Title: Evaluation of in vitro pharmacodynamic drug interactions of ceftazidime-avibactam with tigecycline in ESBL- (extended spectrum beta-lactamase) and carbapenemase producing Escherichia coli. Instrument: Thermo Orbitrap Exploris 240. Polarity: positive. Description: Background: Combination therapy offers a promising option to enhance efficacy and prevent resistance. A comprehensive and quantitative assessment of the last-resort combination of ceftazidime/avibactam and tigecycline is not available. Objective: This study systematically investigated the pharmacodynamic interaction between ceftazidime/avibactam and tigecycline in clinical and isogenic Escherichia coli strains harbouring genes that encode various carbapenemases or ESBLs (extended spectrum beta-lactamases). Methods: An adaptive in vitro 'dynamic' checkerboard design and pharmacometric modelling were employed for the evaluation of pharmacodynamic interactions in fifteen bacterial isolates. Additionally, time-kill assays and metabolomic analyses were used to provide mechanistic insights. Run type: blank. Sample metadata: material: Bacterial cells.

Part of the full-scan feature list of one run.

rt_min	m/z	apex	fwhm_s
1.45	482.404	9.4e4	31
1.45	287.154	6.3e4	30
1.45	593.597	6.2e4	27
1.45	268.165	5.9e4	31
1.45	644.493	2.6e4	32
1.45	91.058	2.4e4	36
1.45	557.445	2.0e4	17
1.45	662.497	1.9e4	12
1.45	568.576	1.9e4	14
1.45	133.069	1.8e4	26
1.45	836.622	1.8e4	12
1.45	420.331	1.8e4	18
1.45	172.152	1.7e4	38
1.45	282.279	1.5e4	18
1.45	611.184	1.5e4	14
1.45	252.134	1.4e4	20
1.45	318.315	1.4e4	15
1.46	60.044	3.0e5	23
1.46	100.076	1.2e5	23
1.46	504.323	1.0e5	9
1.46	360.362	7.0e4	31
1.46	332.320	5.3e4	18
1.46	452.394	4.9e4	35
1.46	532.354	4.7e4	8
1.46	91.052	4.3e4	30
1.46	817.608	3.8e4	13
1.46	531.334	3.7e4	8
1.46	454.327	3.5e4	33
1.46	602.359	3.1e4	10
1.46	759.568	2.8e4	26
1.46	487.297	2.8e4	9
1.46	658.509	2.5e4	30
1.46	733.798	2.4e4	18
1.46	243.206	2.3e4	6
1.46	197.165	1.9e4	39
1.46	332.314	1.9e4	8
1.46	781.582	1.8e4	9
1.46	230.175	1.6e4	5
1.48	520.332	4.2e5	6
1.48	564.358	2.5e5	6
1.48	608.384	1.4e5	6
1.48	652.410	7.6e4	6
1.48	252.153	6.1e4	33
1.48	371.227	6.0e4	7
1.48	212.164	4.4e4	6
1.48	237.134	4.3e4	26
1.48	274.142	3.5e4	10
1.48	719.288	3.0e4	6
1.48	415.253	2.5e4	6
1.48	121.087	2.4e4	32
1.48	241.118	2.4e4	32
1.48	379.248	2.3e4	5
1.48	518.338	2.1e4	7
1.48	685.202	1.9e4	10
1.48	237.232	1.8e4	8
1.48	271.184	1.8e4	28
1.49	327.201	1.5e5	6
1.49	99.092	3.6e4	17
1.49	690.267	3.3e4	9
1.49	171.138	2.7e4	35
1.51	300.201	3.7e5	7
1.51	836.956	3.0e4	14
1.51	236.122	2.7e4	31
1.51	661.247	2.3e4	11
1.51	442.337	1.6e4	22
1.52	817.943	2.0e4	19
1.52	681.844	1.9e4	13
1.52	276.170	1.7e4	15
1.54	256.175	1.2e5	5
1.54	258.279	5.8e4	5
1.54	277.104	4.5e4	6
1.54	209.201	4.4e4	6
1.54	114.091	3.5e4	23
1.54	228.417	3.2e4	33
1.54	369.383	3.0e4	7
1.54	778.914	2.8e4	33
1.54	223.217	1.7e4	19
1.55	158.190	3.7e5	3
1.55	385.378	2.9e5	3
1.55	358.367	2.9e5	3
1.55	214.253	2.5e5	4
1.55	274.274	2.4e5	3
1.55	330.336	2.3e5	3
1.55	402.357	2.3e5	3
1.55	89.060	1.8e5	5
1.55	233.078	1.8e5	4
1.55	167.154	1.7e5	4
1.55	300.289	1.7e5	3
1.55	182.190	1.6e5	3
1.55	133.086	1.3e5	5
1.55	167.089	1.3e5	42
1.55	172.206	1.1e5	3
1.55	177.112	8.9e4	5
1.55	153.138	7.8e4	4
1.55	285.290	6.7e4	3
1.55	788.614	4.9e4	4
1.55	810.600	4.8e4	4
1.55	240.180	4.7e4	3
1.55	228.232	4.6e4	3
1.55	228.134	4.1e4	32
